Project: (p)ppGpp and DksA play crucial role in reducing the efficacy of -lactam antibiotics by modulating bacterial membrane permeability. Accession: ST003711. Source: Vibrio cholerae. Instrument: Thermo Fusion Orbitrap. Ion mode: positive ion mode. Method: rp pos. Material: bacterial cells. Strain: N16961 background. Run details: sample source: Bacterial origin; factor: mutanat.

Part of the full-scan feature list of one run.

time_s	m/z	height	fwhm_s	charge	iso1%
440	379.223	2.1e4	7	-	-
440	380.182	1.9e4	11	-	-
440	832.393	1.3e4	14	-	-
440	141.091	1.0e4	28	-	-
440	632.351	7.4e3	7	-	-
440	257.136	6.2e3	27	-	-
440	151.148	4.9e3	16	-	-
440	103.006	4.5e3	12	-	-
440	165.127	4.4e3	11	-	-
442	587.340	1.4e4	7	-	-
442	195.123	5.2e3	32	-	-
442	241.180	5.1e3	30	-	-
442	217.867	4.9e3	46	-	-
442	265.253	4.8e3	87	-	-
442	223.095	3.4e3	20	-	-
444	129.091	1.8e4	298	-	-
444	417.235	1.8e4	7	-	-
444	629.982	1.0e4	9	-	-
444	213.073	9.6e3	16	-	-
444	82.945	5.3e3	126	-	-
444	139.050	5.1e3	18	-	-
444	402.899	5.0e3	16	-	-
446	162.991	2.8e4	20	-	-
446	463.779	1.3e4	9	-	-
446	118.069	7.7e3	188	-	-
446	533.957	6.8e3	9	-	-
446	71.049	5.1e3	16	-	-
446	168.008	4.4e3	9	-	-
446	179.106	4.3e3	16	-	-
447	234.134	3.4e4	7	-	-
447	88.076	3.1e4	525	-	-
447	632.333	2.0e4	5	-	-
447	465.287	1.6e4	7	-	-
447	173.080	1.0e4	14	-	-
447	192.944	7.1e3	211	-	-
447	226.159	6.1e3	192	-	-
447	187.097	5.6e3	23	-	-
447	216.129	5.2e3	25	-	-
447	137.030	5.0e3	23	-	-
447	151.075	5.0e3	11	-	-
447	502.300	4.9e3	11	-	-
447	279.272	4.5e3	39	-	-
449	565.321	3.1e4	7	3	85
449	628.982	2.5e4	5	3	69
449	536.619	1.6e4	5	-	-
449	195.088	1.4e4	525	-	-
449	486.280	1.4e4	5	-	-
449	520.277	6.9e3	9	-	-
449	171.101	6.8e3	12	-	-
449	151.975	4.3e3	28	-	-
451	529.317	2.5e4	5	-	-
451	445.266	1.2e4	14	-	-
451	112.120	8.7e3	188	-	-
451	208.178	6.4e3	482	-	-
451	117.102	6.3e3	55	-	-
453	807.921	2.0e4	5	-	-
453	543.301	2.0e4	11	-	-
453	474.256	1.7e4	5	-	-
453	682.846	1.7e4	5	-	-
453	460.757	1.4e4	7	-	-
453	302.208	1.3e4	9	-	-
453	667.723	1.2e4	11	-	-
453	205.086	1.2e4	30	-	-
453	431.287	6.5e3	14	-	-
455	236.113	3.6e4	7	-	-
455	159.065	3.4e4	7	-	-
455	647.328	2.1e4	5	-	-
455	125.060	1.3e4	206	-	-
455	169.086	9.4e3	34	-	-
456	127.035	3.1e4	202	-	-
456	401.276	2.7e4	9	-	-
456	502.762	1.7e4	5	-	-
456	141.014	1.3e4	177	-	-
456	526.593	1.2e4	9	-	-
456	540.788	1.0e4	7	-	-
456	191.068	7.9e3	12	-	-
456	277.922	7.6e3	176	-	-
456	284.267	6.6e3	286	-	-
456	298.082	5.4e3	16	-	-
456	341.266	5.2e3	59	-	-
456	131.118	5.0e3	27	-	-
456	129.055	4.6e3	7	-	-
458	712.351	1.8e4	5	-	-
458	74.060	1.3e4	298	-	-
458	141.091	1.2e4	11	-	-
458	594.205	1.2e4	12	-	-
458	177.164	9.2e3	323	-	-
458	84.045	5.3e3	41	-	-
458	134.038	4.2e3	18	-	-
460	182.190	4.2e4	7	-	-
460	444.245	2.5e4	7	3	47
460	165.091	1.2e4	53	-	-
460	250.903	9.6e3	115	-	-
460	72.045	7.3e3	83	-	-
460	308.862	5.3e3	53	-	-
460	145.050	4.4e3	12	-	-
460	211.206	4.2e3	18	-	-
462	262.074	3.7e4	7	-	-
462	284.056	2.7e4	7	-	-
462	499.579	2.3e4	7	-	-
